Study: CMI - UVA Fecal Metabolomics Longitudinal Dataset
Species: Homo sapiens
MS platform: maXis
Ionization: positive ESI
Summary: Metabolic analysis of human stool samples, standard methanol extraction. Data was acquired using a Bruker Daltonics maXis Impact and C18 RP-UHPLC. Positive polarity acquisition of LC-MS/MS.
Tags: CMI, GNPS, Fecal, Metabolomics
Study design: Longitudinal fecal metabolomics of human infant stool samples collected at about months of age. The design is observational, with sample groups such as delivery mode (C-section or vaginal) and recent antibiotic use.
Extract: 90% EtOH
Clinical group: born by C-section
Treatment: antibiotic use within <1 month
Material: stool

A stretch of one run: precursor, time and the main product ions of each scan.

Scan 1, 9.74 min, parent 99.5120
mz,intensity
88.003,53
93.087,9
97.009,100
98.007,21

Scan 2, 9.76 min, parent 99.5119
mz,intensity
86.906,29
88.004,54
97.012,100

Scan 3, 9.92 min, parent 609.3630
mz,intensity
115.072,3
117.956,3
136.066,3
137.094,3
140.041,3
142.082,3
149.134,5
154.990,3
161.134,4
174.139,3
189.096,3
209.112,3
211.099,5
224.153,3
231.120,3
233.003,3
252.132,4
271.111,3
295.104,5
300.286,3
311.150,3
316.150,3
322.960,3
327.199,3
351.223,7
352.226,6
359.168,3
383.207,3
396.379,4
450.395,3
453.172,3
520.372,3
563.351,3
606.539,3
607.477,14
609.361,100

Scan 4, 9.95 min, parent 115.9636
mz,intensity
95.950,14
115.965,100

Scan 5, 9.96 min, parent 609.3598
mz,intensity
83.048,5
95.085,3
97.100,3
124.051,3
145.102,2
165.066,2
171.109,3
185.076,3
186.083,2
197.078,3
199.056,3
211.092,4
213.167,3
236.170,2
247.167,2
262.257,2
268.296,3
274.160,3
283.263,3
287.112,3
305.157,2
308.281,2
325.319,2
327.212,4
331.134,2
351.231,5
364.268,2
404.353,2
419.219,2
429.373,2
537.261,4
604.598,2
606.505,3
607.458,4
607.490,5
609.362,100

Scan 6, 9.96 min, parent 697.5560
mz,intensity
97.063,7
109.065,5
137.057,4
149.064,4
164.113,4
169.084,4
170.102,3
191.107,4
201.124,4
209.077,6
227.050,5
227.091,4
233.089,4
255.049,4
255.225,4
272.197,4
385.234,4
387.213,5
401.239,11
403.265,3
411.254,5
415.283,8
416.287,6
429.191,4
443.151,4
445.274,5
529.242,4
626.312,4
681.672,4
693.574,4
694.523,4
695.248,4
695.555,13
695.719,4
696.023,6
697.556,100

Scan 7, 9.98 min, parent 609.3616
mz,intensity
107.082,3
118.059,5
121.100,3
137.056,3
161.133,6
164.126,3
165.085,4
181.079,4
183.064,3
211.134,4
216.044,4
241.111,4
243.104,3
252.095,3
262.160,3
263.883,3
269.194,3
271.149,3
277.126,3
280.234,5
283.256,4
288.111,5
323.159,3
340.054,4
365.142,7
375.157,5
389.250,5
497.231,4
525.974,3
563.370,4
590.612,3
606.417,3
607.427,11
607.477,3
607.631,3
609.359,100

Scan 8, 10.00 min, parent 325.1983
mz,intensity
77.010,6
90.976,13
115.963,5
153.095,6
180.175,5
191.069,4
193.169,6
203.968,5
206.893,5
210.876,3
215.887,11
217.837,3
227.095,5
228.852,7
233.902,5
235.893,6
239.874,3
239.912,6
243.891,10
249.921,4
256.875,5
258.882,4
261.892,39
263.863,5
263.897,10
269.133,9
279.909,9
281.059,5
303.927,8
308.199,6
325.199,100
